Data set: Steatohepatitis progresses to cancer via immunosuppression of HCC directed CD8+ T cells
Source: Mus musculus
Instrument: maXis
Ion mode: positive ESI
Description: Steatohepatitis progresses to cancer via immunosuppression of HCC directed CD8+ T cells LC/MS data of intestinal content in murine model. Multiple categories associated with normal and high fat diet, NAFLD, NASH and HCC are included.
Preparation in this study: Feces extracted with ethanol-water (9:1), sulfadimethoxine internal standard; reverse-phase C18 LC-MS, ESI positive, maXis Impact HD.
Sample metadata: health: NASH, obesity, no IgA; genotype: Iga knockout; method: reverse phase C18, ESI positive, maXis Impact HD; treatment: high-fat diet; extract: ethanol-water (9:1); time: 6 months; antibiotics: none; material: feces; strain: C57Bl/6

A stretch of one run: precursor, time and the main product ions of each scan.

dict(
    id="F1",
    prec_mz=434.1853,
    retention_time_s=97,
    mz_array=[130.0851, 133.0619, 169.0965, 200.0086, 201.0677, 217.0804, 262.0746, 272.1117, 295.1613, 323.1531, 416.1858, 417.1748, 432.2104, 434.1858],
    intensity_array=[3, 4, 12, 3, 6, 3, 3, 3, 5, 7, 3, 4, 7, 100]
)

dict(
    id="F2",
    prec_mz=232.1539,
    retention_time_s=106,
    mz_array=[84.0769, 85.0253, 86.0933, 101.1109, 130.0872, 144.1056, 165.9615, 173.0799, 187.1371, 196.1283, 211.1069, 216.9928, 224.1249, 232.1564],
    intensity_array=[10, 38, 14, 9, 9, 17, 7, 22, 8, 7, 6, 7, 10, 100]
)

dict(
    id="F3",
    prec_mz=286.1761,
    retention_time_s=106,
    mz_array=[86.0940, 116.0687, 129.1036, 141.1027, 169.0971, 172.0735, 215.1385, 257.2450, 266.1339, 267.1335, 271.1491, 275.2621, 284.1617, 286.1788],
    intensity_array=[33, 23, 14, 31, 17, 13, 87, 49, 13, 14, 27, 14, 15, 100]
)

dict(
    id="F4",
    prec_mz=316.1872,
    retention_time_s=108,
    mz_array=[86.0947, 116.0665, 141.1003, 171.1118, 186.0859, 201.1234, 213.1657, 215.1402, 216.1408, 229.1184, 255.1336, 300.1559, 314.1820, 316.1881],
    intensity_array=[38, 13, 14, 26, 21, 32, 20, 75, 14, 18, 11, 11, 35, 100]
)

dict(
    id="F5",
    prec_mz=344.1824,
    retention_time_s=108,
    mz_array=[86.0952, 116.0685, 118.0841, 136.0769, 181.0950, 201.1203, 209.0931, 215.1386, 216.0972, 229.1180, 276.0732, 326.1733, 329.1868, 344.1823],
    intensity_array=[65, 100, 92, 25, 86, 37, 78, 75, 87, 46, 27, 56, 30, 100]
)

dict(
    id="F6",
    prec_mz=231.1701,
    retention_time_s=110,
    mz_array=[85.0265, 86.0940, 87.0957, 129.1003, 136.0760, 147.1106, 157.1358, 173.0811, 185.1679, 187.1431, 213.0936, 215.1405, 229.1591, 231.1709],
    intensity_array=[21, 100, 5, 4, 3, 3, 4, 6, 4, 3, 5, 3, 4, 96]
)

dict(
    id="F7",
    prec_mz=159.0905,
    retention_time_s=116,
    mz_array=[96.0408, 98.9729, 113.9588, 114.0477, 115.0544, 116.9838, 128.9474, 130.0658, 132.0823, 135.0594, 135.9398, 142.0661, 149.0069, 159.0903],
    intensity_array=[3, 3, 4, 2, 6, 4, 2, 5, 10, 4, 3, 6, 3, 100]
)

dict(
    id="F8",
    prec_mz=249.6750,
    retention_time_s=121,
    mz_array=[84.0809, 86.0941, 110.0667, 147.1094, 157.1091, 159.0943, 175.1196, 199.1789, 200.1824, 217.1344, 227.1720, 231.0721, 248.1028, 248.1407],
    intensity_array=[32, 84, 32, 31, 26, 35, 68, 100, 61, 30, 47, 53, 58, 32]
)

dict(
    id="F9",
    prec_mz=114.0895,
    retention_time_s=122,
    mz_array=[81.0569, 90.9391, 114.0894],
    intensity_array=[5, 4, 100]
)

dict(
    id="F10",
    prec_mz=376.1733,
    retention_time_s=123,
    mz_array=[86.0937, 102.0531, 116.0696, 132.0999, 136.0736, 197.1270, 217.0810, 233.1299, 240.1291, 245.0751, 261.1226, 357.1781, 374.2131, 376.1756],
    intensity_array=[25, 35, 21, 39, 31, 21, 73, 23, 16, 100, 25, 17, 26, 94]
)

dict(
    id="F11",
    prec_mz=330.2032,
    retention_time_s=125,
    mz_array=[86.0938, 136.0780, 155.0788, 183.1441, 200.1443, 211.1346, 217.1195, 229.1541, 230.1563, 272.1707, 314.2281, 328.0323, 328.1872, 330.2032],
    intensity_array=[23, 17, 20, 16, 15, 19, 28, 98, 22, 15, 18, 27, 21, 100]
)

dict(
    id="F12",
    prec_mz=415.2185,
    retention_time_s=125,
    mz_array=[86.0945, 129.1000, 136.0749, 155.0809, 173.0952, 187.0692, 187.1072, 197.1236, 203.1037, 215.1365, 243.1364, 284.1218, 413.2065, 415.2203],
    intensity_array=[11, 6, 8, 7, 5, 5, 6, 5, 16, 7, 7, 15, 7, 100]
)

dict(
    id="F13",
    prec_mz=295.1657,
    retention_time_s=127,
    mz_array=[84.0786, 86.0943, 116.0700, 119.0460, 120.0782, 129.1018, 132.1013, 136.0742, 137.0772, 166.0848, 167.0888, 249.1608, 278.1335, 295.1659],
    intensity_array=[4, 8, 5, 4, 18, 4, 4, 100, 10, 22, 5, 9, 7, 55]
)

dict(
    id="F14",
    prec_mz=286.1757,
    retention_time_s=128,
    mz_array=[110.0710, 116.0699, 120.0785, 127.0860, 129.0984, 136.0735, 143.1166, 185.0988, 207.1142, 208.1333, 229.1579, 235.1069, 268.1479, 286.1790],
    intensity_array=[33, 29, 27, 30, 22, 19, 22, 24, 27, 21, 24, 27, 23, 100]
)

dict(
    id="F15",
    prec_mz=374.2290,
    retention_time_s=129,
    mz_array=[86.0943, 116.0694, 120.0785, 129.1002, 136.0763, 148.0622, 187.1089, 199.1810, 209.0914, 227.1743, 261.1394, 263.1453, 313.1460, 374.2292],
    intensity_array=[75, 20, 18, 25, 82, 15, 15, 48, 16, 26, 16, 20, 15, 100]
)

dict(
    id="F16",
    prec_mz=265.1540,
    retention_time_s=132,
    mz_array=[79.0476, 116.0684, 117.0701, 120.0788, 124.0745, 124.0961, 141.0036, 148.9848, 166.0442, 175.1201, 219.1593, 241.1174, 254.1582, 265.1575],
    intensity_array=[6, 12, 8, 100, 8, 6, 7, 7, 6, 12, 9, 6, 9, 55]
)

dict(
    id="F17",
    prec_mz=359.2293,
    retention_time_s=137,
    mz_array=[86.0923, 116.0678, 117.0351, 118.0846, 129.1015, 132.1004, 182.1259, 183.1114, 196.1435, 197.1272, 201.1209, 242.1528, 341.2195, 359.2300],
    intensity_array=[100, 55, 37, 89, 58, 54, 36, 34, 62, 39, 41, 40, 34, 93]
)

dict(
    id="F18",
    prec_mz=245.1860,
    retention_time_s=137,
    mz_array=[85.0261, 86.0942, 103.0557, 120.0803, 132.1003, 171.1131, 182.0428, 187.0825, 199.0408, 199.1734, 221.1233, 225.1556, 237.1361, 245.1881],
    intensity_array=[16, 100, 6, 7, 13, 5, 6, 5, 5, 12, 6, 6, 5, 55]
)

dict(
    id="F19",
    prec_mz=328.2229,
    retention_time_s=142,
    mz_array=[86.0939, 116.0675, 143.1139, 183.1097, 183.1499, 197.1280, 211.1410, 213.1595, 215.1392, 216.1421, 229.1541, 230.1576, 326.1645, 328.2239],
    intensity_array=[19, 16, 5, 4, 6, 8, 12, 8, 30, 4, 52, 5, 5, 100]
)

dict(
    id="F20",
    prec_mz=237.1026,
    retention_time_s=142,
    mz_array=[110.0710, 115.0511, 132.0797, 139.0261, 156.0752, 157.0787, 159.0883, 164.0437, 166.0638, 170.0592, 171.0624, 181.0912, 229.0890, 237.1017],
    intensity_array=[10, 12, 15, 6, 43, 9, 14, 9, 8, 100, 24, 6, 45, 26]
)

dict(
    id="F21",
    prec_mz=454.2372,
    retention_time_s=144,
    mz_array=[115.0819, 118.0838, 229.1144, 229.1541, 266.1246, 323.1496, 331.1771, 395.6960, 396.1949, 408.2330, 436.2301, 437.2291, 452.2576, 454.2324],
    intensity_array=[25, 67, 33, 29, 42, 32, 29, 100, 30, 25, 64, 26, 33, 62]
)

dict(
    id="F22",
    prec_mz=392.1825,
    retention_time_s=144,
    mz_array=[86.0936, 104.0510, 120.0788, 136.0757, 213.1598, 216.0869, 240.0876, 243.1303, 245.1159, 246.1180, 249.1590, 279.1358, 374.1736, 392.1812],
    intensity_array=[53, 34, 87, 43, 38, 70, 48, 44, 65, 29, 29, 61, 56, 100]
)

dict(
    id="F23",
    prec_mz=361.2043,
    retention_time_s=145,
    mz_array=[84.0414, 86.0943, 101.0693, 116.0709, 120.0783, 183.1126, 215.1131, 215.1384, 221.1279, 229.1213, 243.1309, 249.1246, 359.2253, 361.2059],
    intensity_array=[19, 62, 22, 16, 65, 21, 18, 28, 100, 37, 64, 40, 22, 62]
)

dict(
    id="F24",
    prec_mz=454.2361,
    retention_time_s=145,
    mz_array=[86.0934, 110.0667, 118.0847, 201.1220, 229.1197, 247.1376, 266.1270, 323.1496, 331.1770, 395.6937, 408.2320, 436.2291, 452.2232, 454.2362],
    intensity_array=[41, 39, 40, 51, 66, 45, 53, 59, 45, 96, 44, 100, 54, 60]
)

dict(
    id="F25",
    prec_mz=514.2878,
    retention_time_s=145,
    mz_array=[127.0838, 155.0816, 169.1319, 187.0715, 188.0731, 197.1277, 243.1311, 284.1243, 383.1902, 415.2190, 416.2169, 511.2953, 512.2789, 514.2881],
    intensity_array=[7, 21, 6, 8, 5, 8, 7, 19, 11, 32, 6, 5, 7, 100]
)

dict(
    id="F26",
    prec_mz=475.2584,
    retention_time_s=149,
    mz_array=[86.0942, 102.0517, 136.0750, 169.1292, 183.1127, 197.1301, 215.1359, 228.1353, 243.1314, 261.1476, 279.1360, 357.1794, 360.1955, 475.2592],
    intensity_array=[24, 19, 16, 18, 17, 41, 34, 24, 17, 21, 33, 17, 21, 100]
)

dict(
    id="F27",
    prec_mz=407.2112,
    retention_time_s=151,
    mz_array=[86.0947, 102.0510, 120.0794, 136.0741, 147.1140, 202.0828, 246.1280, 247.1074, 264.1325, 294.1807, 398.2071, 398.6979, 399.2021, 407.2101],
    intensity_array=[30, 18, 19, 45, 14, 12, 24, 15, 12, 36, 47, 24, 18, 100]
)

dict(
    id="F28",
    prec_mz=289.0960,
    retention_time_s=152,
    mz_array=[110.0740, 120.0801, 125.0599, 141.0562, 147.1147, 157.0967, 185.1524, 227.1861, 233.1534, 242.0860, 268.1733, 269.0315, 269.1518, 289.0963],
    intensity_array=[7, 13, 7, 9, 9, 8, 7, 8, 11, 9, 7, 11, 10, 100]
)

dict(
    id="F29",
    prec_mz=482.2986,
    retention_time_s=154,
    mz_array=[127.0861, 136.0725, 137.0770, 155.0807, 183.1475, 187.1057, 211.1482, 225.1586, 229.1542, 268.1666, 339.2413, 480.2440, 480.2937, 482.2988],
    intensity_array=[14, 9, 7, 16, 11, 7, 6, 10, 8, 6, 14, 11, 8, 100]
)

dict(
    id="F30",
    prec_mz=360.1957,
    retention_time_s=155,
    mz_array=[86.0941, 116.0688, 120.0781, 187.0877, 200.1387, 217.1266, 219.1516, 228.1356, 229.1522, 243.1144, 247.1444, 342.2000, 358.1820, 360.1935],
    intensity_array=[37, 72, 28, 17, 39, 19, 21, 97, 52, 17, 25, 20, 23, 100]
)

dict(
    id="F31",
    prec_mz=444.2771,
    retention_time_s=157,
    mz_array=[86.0936, 88.0357, 116.0667, 153.1043, 186.1248, 199.1823, 200.1027, 203.1425, 213.1268, 215.1360, 229.1536, 442.2012, 442.2464, 444.2832],
    intensity_array=[81, 22, 42, 17, 22, 31, 33, 19, 17, 100, 69, 29, 25, 41]
)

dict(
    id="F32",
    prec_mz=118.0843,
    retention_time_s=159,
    mz_array=[98.0166, 112.0263, 118.0841],
    intensity_array=[13, 12, 100]
)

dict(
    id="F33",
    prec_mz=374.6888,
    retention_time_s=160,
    mz_array=[86.0932, 132.1009, 147.1104, 167.0799, 196.1459, 197.1279, 214.1561, 215.1380, 217.1299, 244.1677, 284.2007, 355.2328, 356.2206, 365.6813],
    intensity_array=[79, 100, 26, 39, 27, 79, 30, 56, 31, 80, 25, 35, 45, 30]
)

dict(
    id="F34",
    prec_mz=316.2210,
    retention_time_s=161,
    mz_array=[86.0942, 110.1001, 120.0815, 130.0886, 133.1022, 157.1313, 185.1282, 219.1304, 222.1038, 238.1621, 275.1530, 300.6987, 306.6875, 314.7194],
    intensity_array=[58, 12, 19, 13, 11, 100, 36, 16, 12, 12, 15, 13, 18, 13]
)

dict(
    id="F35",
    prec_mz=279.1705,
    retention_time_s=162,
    mz_array=[77.0352, 86.0946, 120.0792, 121.0835, 166.0882, 171.1173, 177.0188, 201.1195, 232.0977, 233.1678, 249.1197, 258.8058, 260.8235, 279.1713],
    intensity_array=[4, 17, 100, 12, 3, 3, 3, 3, 3, 5, 3, 3, 3, 59]
)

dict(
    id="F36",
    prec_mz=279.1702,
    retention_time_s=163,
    mz_array=[86.0943, 110.0701, 120.0794, 121.0811, 145.9880, 166.0879, 195.0331, 233.1639, 234.1709, 258.1026, 259.0929, 268.8064, 273.8005, 279.1714],
    intensity_array=[35, 6, 100, 17, 5, 18, 5, 6, 6, 6, 5, 6, 6, 83]
)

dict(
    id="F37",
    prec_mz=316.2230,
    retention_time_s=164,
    mz_array=[86.0932, 120.0806, 127.1233, 157.1317, 174.8913, 185.1256, 206.0984, 233.1366, 245.1879, 246.1906, 249.1266, 288.2067, 299.1418, 316.2194],
    intensity_array=[100, 31, 12, 72, 12, 83, 14, 12, 22, 13, 12, 13, 14, 54]
)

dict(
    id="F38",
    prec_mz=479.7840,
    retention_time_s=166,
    mz_array=[86.0937, 116.0698, 136.0727, 147.1077, 159.0766, 185.1659, 187.1438, 201.1226, 213.1593, 215.1389, 300.1617, 328.1823, 477.7833, 479.7877],
    intensity_array=[32, 13, 13, 12, 14, 41, 36, 15, 39, 43, 15, 13, 12, 100]
)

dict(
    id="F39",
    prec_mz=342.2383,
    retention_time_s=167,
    mz_array=[86.0935, 120.0822, 132.1008, 183.1466, 185.1654, 199.1831, 211.1451, 213.1573, 227.1752, 229.1548, 230.1586, 231.1677, 245.1855, 342.2415],
    intensity_array=[33, 7, 5, 9, 25, 7, 9, 23, 18, 72, 10, 6, 6, 100]
)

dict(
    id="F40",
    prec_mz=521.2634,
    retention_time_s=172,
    mz_array=[86.0947, 89.0586, 120.0836, 133.0833, 136.0771, 137.0754, 147.0736, 199.0692, 244.0979, 273.1138, 503.3052, 507.5013, 518.9166, 521.2641],
    intensity_array=[30, 28, 17, 17, 24, 26, 20, 19, 18, 18, 42, 21, 19, 100]
)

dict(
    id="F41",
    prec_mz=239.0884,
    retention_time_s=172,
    mz_array=[98.9534, 109.0628, 129.1024, 133.0766, 143.1160, 159.9693, 175.0803, 175.1539, 185.1337, 195.0140, 197.1023, 217.0997, 221.2236, 239.0877],
    intensity_array=[6, 6, 5, 11, 5, 5, 6, 6, 5, 6, 6, 8, 5, 100]
)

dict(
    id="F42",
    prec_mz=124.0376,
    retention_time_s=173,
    mz_array=[123.0129, 123.0451, 123.9659, 124.0376, 124.0856],
    intensity_array=[4, 14, 3, 100, 9]
)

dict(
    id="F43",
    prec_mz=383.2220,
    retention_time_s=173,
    mz_array=[86.0906, 104.0501, 104.1064, 110.0712, 115.0833, 130.0808, 149.0751, 186.1221, 196.1411, 242.1480, 249.1039, 260.1020, 381.2260, 383.2199],
    intensity_array=[14, 43, 13, 18, 16, 16, 19, 13, 16, 20, 13, 15, 13, 100]
)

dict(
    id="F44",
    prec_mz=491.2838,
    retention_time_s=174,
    mz_array=[86.0942, 120.0786, 132.1042, 136.0759, 191.1180, 199.1068, 201.0896, 201.1204, 229.1538, 230.1583, 357.1819, 488.2740, 488.7812, 489.2605],
    intensity_array=[26, 32, 14, 18, 23, 12, 11, 11, 100, 11, 22, 16, 12, 13]
)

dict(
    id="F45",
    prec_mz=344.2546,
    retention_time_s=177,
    mz_array=[85.0278, 86.0930, 110.1008, 145.0863, 147.0803, 183.1472, 185.1614, 199.1785, 213.1594, 231.1725, 250.1972, 324.0999, 324.1294, 342.2256],
    intensity_array=[57, 100, 30, 33, 43, 38, 93, 33, 79, 37, 35, 31, 36, 32]
)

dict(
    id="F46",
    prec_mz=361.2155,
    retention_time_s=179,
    mz_array=[86.0936, 116.0682, 120.0788, 197.0818, 197.1293, 215.1426, 225.1251, 229.1176, 229.1554, 235.1267, 240.1570, 251.1483, 296.6943, 343.2062],
    intensity_array=[100, 80, 39, 22, 79, 41, 32, 35, 35, 21, 24, 36, 21, 28]
)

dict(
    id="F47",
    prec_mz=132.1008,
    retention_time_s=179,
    mz_array=[86.0938, 93.0196, 99.0039, 112.0251, 113.9619, 130.0849, 132.1018],
    intensity_array=[100, 11, 15, 16, 33, 8, 83]
)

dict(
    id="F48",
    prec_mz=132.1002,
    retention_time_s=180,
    mz_array=[86.0937, 104.0081, 113.9605, 123.9649, 132.0998],
    intensity_array=[84, 10, 32, 13, 100]
)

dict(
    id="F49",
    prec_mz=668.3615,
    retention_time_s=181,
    mz_array=[159.0910, 195.0773, 212.1002, 213.1103, 229.1545, 230.1588, 292.1400, 309.1362, 440.2056, 440.2547, 441.2518, 665.8016, 666.3198, 668.3615],
    intensity_array=[8, 9, 44, 12, 100, 9, 8, 13, 10, 70, 18, 12, 8, 82]
)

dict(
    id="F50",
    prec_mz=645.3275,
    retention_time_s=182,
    mz_array=[86.0949, 175.1156, 199.1101, 209.0929, 217.1328, 227.1031, 340.1364, 341.1279, 358.1449, 453.2128, 471.2364, 516.2855, 642.8085, 645.3307],
    intensity_array=[12, 8, 10, 16, 24, 16, 55, 8, 13, 8, 8, 12, 8, 100]
)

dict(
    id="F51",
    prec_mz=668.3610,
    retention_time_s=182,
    mz_array=[120.0790, 136.0736, 200.1420, 201.1220, 212.1024, 229.1527, 235.1082, 309.1458, 440.2520, 441.2523, 550.2546, 665.3143, 666.3080, 668.3651],
    intensity_array=[12, 11, 11, 17, 28, 46, 13, 18, 74, 19, 12, 12, 15, 100]
)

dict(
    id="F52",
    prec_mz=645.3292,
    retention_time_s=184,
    mz_array=[86.0935, 104.0479, 120.0823, 175.1161, 183.1609, 209.0900, 229.1551, 262.1168, 340.1282, 341.1396, 487.4635, 536.6246, 643.3184, 645.3256],
    intensity_array=[18, 11, 14, 14, 13, 21, 20, 13, 30, 24, 12, 12, 17, 100]
)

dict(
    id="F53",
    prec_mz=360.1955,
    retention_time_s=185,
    mz_array=[86.0943, 116.0681, 199.1796, 200.1895, 215.1177, 227.1757, 228.1778, 229.1133, 229.1521, 230.1578, 316.1898, 358.2332, 358.2748, 360.1971],
    intensity_array=[21, 13, 40, 11, 13, 21, 12, 16, 56, 11, 14, 20, 29, 100]
)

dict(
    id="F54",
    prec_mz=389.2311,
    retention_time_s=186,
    mz_array=[86.0925, 110.0717, 120.0798, 147.1112, 159.0802, 166.0870, 191.1166, 219.1168, 249.1217, 293.1761, 353.7053, 381.1756, 387.2224, 389.2279],
    intensity_array=[25, 20, 93, 26, 15, 18, 39, 33, 22, 20, 33, 15, 26, 100]
)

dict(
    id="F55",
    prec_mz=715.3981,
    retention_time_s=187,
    mz_array=[183.1139, 200.1381, 211.1079, 228.1341, 244.0912, 357.1770, 358.1362, 454.1916, 471.2185, 539.2819, 584.3076, 712.4191, 713.4113, 715.4025],
    intensity_array=[10, 19, 13, 26, 14, 21, 11, 11, 14, 10, 28, 12, 10, 100]
)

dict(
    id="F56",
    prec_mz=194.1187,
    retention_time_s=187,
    mz_array=[83.0473, 109.9571, 112.1190, 113.9401, 128.0287, 135.0419, 135.1102, 148.9896, 156.9623, 173.9895, 176.0244, 180.9630, 192.1229, 194.1169],
    intensity_array=[8, 19, 9, 14, 15, 19, 7, 9, 6, 6, 6, 15, 11, 100]
)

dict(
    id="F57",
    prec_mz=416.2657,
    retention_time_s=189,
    mz_array=[85.0282, 86.0942, 99.0814, 157.1312, 185.1278, 191.1443, 227.0879, 227.1720, 231.1694, 272.1761, 298.2166, 300.1710, 414.2419, 416.2631],
    intensity_array=[7, 4, 5, 5, 6, 5, 4, 9, 9, 5, 7, 7, 8, 100]
)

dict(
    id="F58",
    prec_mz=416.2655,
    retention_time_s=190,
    mz_array=[86.0937, 116.0688, 133.0592, 136.0716, 177.1008, 183.1474, 273.1835, 298.2101, 316.1273, 333.0941, 397.0773, 414.1603, 414.6616, 416.2643],
    intensity_array=[27, 17, 16, 12, 9, 7, 9, 8, 9, 7, 7, 12, 9, 100]
)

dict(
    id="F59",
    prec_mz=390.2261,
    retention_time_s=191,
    mz_array=[86.0923, 105.0537, 120.0762, 124.1095, 185.1271, 188.0688, 217.1385, 245.1317, 276.1263, 291.1741, 313.1525, 342.0755, 388.2259, 390.2237],
    intensity_array=[58, 31, 27, 28, 33, 30, 54, 26, 28, 42, 31, 28, 34, 100]
)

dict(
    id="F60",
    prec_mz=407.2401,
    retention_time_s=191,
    mz_array=[86.0948, 120.0794, 128.1027, 129.1030, 136.0739, 233.1636, 234.0955, 246.1283, 249.1292, 251.1507, 274.1137, 287.1974, 288.1292, 371.2113],
    intensity_array=[48, 100, 55, 29, 32, 32, 24, 53, 23, 27, 69, 63, 25, 26]
)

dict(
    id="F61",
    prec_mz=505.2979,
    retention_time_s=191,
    mz_array=[86.0944, 120.0784, 136.0810, 187.1076, 199.1100, 229.1555, 230.1449, 233.1664, 265.0997, 334.1785, 358.1702, 374.1868, 391.2027, 503.2477],
    intensity_array=[39, 33, 8, 13, 11, 100, 13, 16, 11, 9, 12, 10, 9, 19]
)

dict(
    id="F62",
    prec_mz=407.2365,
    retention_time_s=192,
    mz_array=[86.0948, 120.0790, 128.1069, 221.1440, 246.1209, 287.1951, 288.2066, 293.1314, 326.1333, 337.2095, 389.2220, 405.1801, 405.2132, 407.2413],
    intensity_array=[38, 34, 50, 27, 24, 100, 31, 36, 24, 27, 32, 34, 36, 71]
)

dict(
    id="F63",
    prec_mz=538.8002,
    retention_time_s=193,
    mz_array=[86.0944, 185.1620, 213.1249, 213.1584, 432.7228, 433.2249, 433.7261, 498.4974, 502.2354, 507.4944, 533.2830, 536.3136, 537.2892, 538.8010],
    intensity_array=[8, 11, 24, 19, 100, 35, 10, 12, 7, 8, 7, 9, 8, 17]
)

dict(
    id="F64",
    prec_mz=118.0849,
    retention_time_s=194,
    mz_array=[99.0384, 106.0201, 118.0849],
    intensity_array=[9, 11, 100]
)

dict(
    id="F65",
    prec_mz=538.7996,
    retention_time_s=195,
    mz_array=[86.0932, 120.0796, 136.0720, 185.1644, 213.1248, 213.1588, 229.1539, 233.1329, 303.1831, 432.7210, 433.2249, 451.4965, 507.5070, 538.7977],
    intensity_array=[26, 28, 35, 27, 100, 29, 25, 26, 26, 86, 42, 28, 30, 28]
)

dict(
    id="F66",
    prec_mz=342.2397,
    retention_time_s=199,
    mz_array=[86.0947, 89.0559, 115.0436, 118.0365, 144.0810, 183.1088, 229.1579, 230.1574, 265.2526, 285.0659, 304.1119, 305.2153, 340.2197, 342.2402],
    intensity_array=[31, 21, 13, 25, 13, 15, 100, 16, 13, 15, 14, 18, 13, 53]
)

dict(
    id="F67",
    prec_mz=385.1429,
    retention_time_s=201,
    mz_array=[86.0935, 98.0586, 116.0682, 120.0782, 122.0826, 124.0749, 126.0555, 180.1020, 181.1042, 273.1187, 303.1693, 304.1715, 383.1657, 383.2070],
    intensity_array=[5, 3, 7, 9, 4, 10, 4, 77, 9, 3, 100, 16, 4, 4]
)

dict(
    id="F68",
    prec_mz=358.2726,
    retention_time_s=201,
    mz_array=[86.0933, 110.0704, 116.0686, 133.1052, 145.0506, 159.0923, 176.9810, 199.1827, 221.1506, 227.1775, 228.1757, 245.1860, 356.2222, 358.2712],
    intensity_array=[85, 23, 30, 26, 14, 25, 14, 62, 21, 100, 38, 17, 23, 29]
)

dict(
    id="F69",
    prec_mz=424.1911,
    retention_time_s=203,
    mz_array=[86.0926, 120.0794, 124.0732, 157.1245, 158.0583, 172.0678, 180.1012, 181.1046, 213.1214, 303.1700, 304.1791, 307.0029, 327.1300, 424.1888],
    intensity_array=[15, 8, 7, 7, 8, 9, 81, 7, 9, 100, 18, 7, 10, 45]
)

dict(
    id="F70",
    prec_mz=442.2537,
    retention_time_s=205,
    mz_array=[86.0952, 116.0684, 120.0791, 200.1240, 211.1451, 215.1391, 216.1426, 228.1263, 327.1923, 328.1919, 431.2236, 439.2967, 440.2993, 442.2602],
    intensity_array=[25, 82, 14, 43, 29, 84, 13, 92, 100, 12, 11, 25, 27, 24]
)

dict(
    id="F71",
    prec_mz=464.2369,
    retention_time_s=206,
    mz_array=[80.0576, 86.0956, 120.0814, 180.0994, 185.1620, 205.0992, 259.1287, 267.1804, 350.1570, 367.1857, 462.1684, 462.2291, 462.3028, 464.2391],
    intensity_array=[6, 11, 12, 6, 11, 7, 6, 12, 6, 10, 7, 11, 12, 100]
)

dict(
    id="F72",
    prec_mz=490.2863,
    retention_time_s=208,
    mz_array=[86.0933, 120.0790, 136.0724, 219.1091, 226.1233, 229.1557, 332.1975, 367.1797, 376.1681, 377.7025, 487.2798, 488.7142, 488.7855, 490.2915],
    intensity_array=[20, 68, 23, 35, 29, 26, 18, 18, 37, 18, 17, 21, 29, 100]
)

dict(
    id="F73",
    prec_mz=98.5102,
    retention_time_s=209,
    mz_array=[86.0105, 88.0218, 96.0083],
    intensity_array=[89, 100, 62]
)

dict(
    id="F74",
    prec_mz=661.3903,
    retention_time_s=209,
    mz_array=[120.0789, 187.1079, 200.1344, 215.1387, 226.1189, 233.1653, 261.1594, 302.1736, 315.1643, 360.2309, 447.2612, 448.2651, 659.3608, 661.3957],
    intensity_array=[25, 6, 9, 81, 4, 24, 32, 18, 5, 7, 15, 5, 4, 100]
)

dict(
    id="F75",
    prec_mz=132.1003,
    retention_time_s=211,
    mz_array=[86.0940, 90.9004, 113.9602, 122.0205, 132.1011],
    intensity_array=[100, 5, 12, 12, 72]
)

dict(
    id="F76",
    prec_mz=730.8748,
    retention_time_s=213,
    mz_array=[120.0799, 129.0653, 147.1041, 185.0910, 201.1122, 249.1545, 385.2224, 544.2716, 583.3140, 720.2901, 722.8586, 727.3718, 728.3771, 730.8798],
    intensity_array=[31, 21, 27, 22, 24, 22, 55, 24, 26, 25, 21, 32, 27, 100]
)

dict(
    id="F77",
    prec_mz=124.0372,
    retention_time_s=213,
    mz_array=[80.0461, 84.9589, 99.9447, 115.9399, 124.0367],
    intensity_array=[4, 8, 5, 4, 100]
)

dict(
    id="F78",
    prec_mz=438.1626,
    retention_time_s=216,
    mz_array=[120.0804, 154.0899, 178.1514, 183.1510, 187.1559, 189.1325, 229.1507, 251.1839, 319.1134, 323.0870, 333.1349, 375.2041, 420.2529, 438.1626],
    intensity_array=[23, 18, 16, 20, 18, 17, 30, 18, 18, 17, 25, 15, 16, 100]
)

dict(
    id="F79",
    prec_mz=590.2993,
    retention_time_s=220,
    mz_array=[120.0787, 155.1162, 204.1164, 213.1224, 231.1183, 333.1729, 416.7042, 461.2869, 527.2675, 548.6979, 587.5704, 587.6238, 588.3099, 590.3049],
    intensity_array=[12, 12, 15, 100, 14, 12, 10, 9, 12, 9, 17, 10, 10, 62]
)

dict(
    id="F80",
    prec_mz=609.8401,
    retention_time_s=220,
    mz_array=[86.0941, 120.0801, 159.0775, 185.1678, 211.1483, 213.1599, 343.1772, 476.2125, 532.2885, 541.7775, 579.7058, 607.2417, 607.3035, 609.8412],
    intensity_array=[25, 31, 15, 13, 18, 24, 21, 15, 14, 13, 13, 19, 29, 100]
)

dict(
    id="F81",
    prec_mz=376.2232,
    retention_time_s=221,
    mz_array=[86.0585, 86.0936, 120.0740, 163.1162, 229.0991, 229.1569, 245.1293, 311.1970, 329.2051, 335.1605, 359.7049, 366.2196, 374.1228, 374.1938],
    intensity_array=[28, 43, 41, 22, 21, 100, 40, 21, 22, 28, 26, 27, 37, 46]
)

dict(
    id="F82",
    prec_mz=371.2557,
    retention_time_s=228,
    mz_array=[86.0931, 97.0649, 133.1005, 137.1382, 169.1033, 176.1122, 180.1193, 211.1467, 215.1409, 269.1562, 273.2155, 353.2413, 366.2470, 369.2263],
    intensity_array=[64, 39, 52, 45, 65, 53, 43, 39, 87, 38, 55, 100, 42, 41]
)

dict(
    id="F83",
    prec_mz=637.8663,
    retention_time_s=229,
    mz_array=[86.0941, 199.1812, 227.1749, 256.1452, 257.1528, 326.2437, 344.1724, 425.3120, 524.7781, 525.2813, 588.3757, 635.3251, 636.3474, 637.8699],
    intensity_array=[16, 35, 56, 16, 11, 33, 10, 20, 25, 13, 18, 10, 17, 100]
)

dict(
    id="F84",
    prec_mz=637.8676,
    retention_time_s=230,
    mz_array=[86.0938, 136.0776, 183.1488, 185.1694, 195.0866, 199.1803, 227.1772, 232.1248, 326.2394, 425.3032, 634.8614, 635.3126, 636.3368, 637.8636],
    intensity_array=[36, 19, 18, 10, 10, 34, 31, 10, 38, 17, 13, 11, 11, 100]
)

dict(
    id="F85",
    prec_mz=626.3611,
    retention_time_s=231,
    mz_array=[120.0771, 136.0754, 159.0949, 183.1481, 247.1097, 249.1582, 277.1544, 339.2028, 488.2847, 488.7886, 623.3248, 623.3597, 624.3489, 626.3546],
    intensity_array=[18, 31, 18, 43, 25, 45, 30, 35, 100, 41, 29, 20, 20, 87]
)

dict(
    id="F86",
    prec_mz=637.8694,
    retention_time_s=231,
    mz_array=[86.0947, 120.0807, 125.0711, 205.0975, 228.1764, 424.1838, 425.3149, 537.7621, 557.5834, 635.3511, 635.8309, 635.8922, 636.3349, 637.8619],
    intensity_array=[40, 34, 31, 29, 27, 28, 27, 29, 25, 60, 49, 40, 26, 100]
)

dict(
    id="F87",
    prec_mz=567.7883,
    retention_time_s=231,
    mz_array=[120.0804, 129.1033, 136.0728, 175.1215, 283.1454, 311.1428, 356.1711, 400.1112, 487.3482, 550.3311, 564.6820, 565.3183, 565.3851, 567.7861],
    intensity_array=[39, 26, 43, 21, 100, 47, 29, 21, 24, 25, 25, 32, 58, 53]
)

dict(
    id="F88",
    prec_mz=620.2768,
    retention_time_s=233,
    mz_array=[136.0743, 215.1440, 217.1315, 233.0980, 245.1238, 261.0866, 358.1450, 360.1920, 410.9917, 495.7924, 505.2129, 570.4548, 618.3350, 620.2772],
    intensity_array=[26, 12, 62, 15, 14, 14, 14, 19, 13, 13, 17, 12, 15, 100]
)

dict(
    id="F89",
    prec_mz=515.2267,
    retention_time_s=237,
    mz_array=[86.0939, 120.0798, 132.0793, 136.0718, 143.1169, 147.0893, 159.0895, 175.0861, 229.1526, 306.1564, 334.1541, 335.1558, 351.1348, 515.2300],
    intensity_array=[11, 41, 14, 12, 11, 14, 37, 54, 27, 27, 100, 25, 15, 53]
)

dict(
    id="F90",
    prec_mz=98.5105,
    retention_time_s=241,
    mz_array=[77.9962, 86.0061, 88.9411],
    intensity_array=[91, 100, 79]
)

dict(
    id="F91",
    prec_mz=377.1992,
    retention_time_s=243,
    mz_array=[81.0663, 86.0932, 93.0706, 99.0799, 151.1141, 161.1308, 189.1144, 193.1119, 211.1416, 277.2149, 292.1907, 295.2307, 296.2267, 331.2118],
    intensity_array=[23, 25, 21, 25, 28, 23, 21, 18, 24, 100, 18, 62, 19, 19]
)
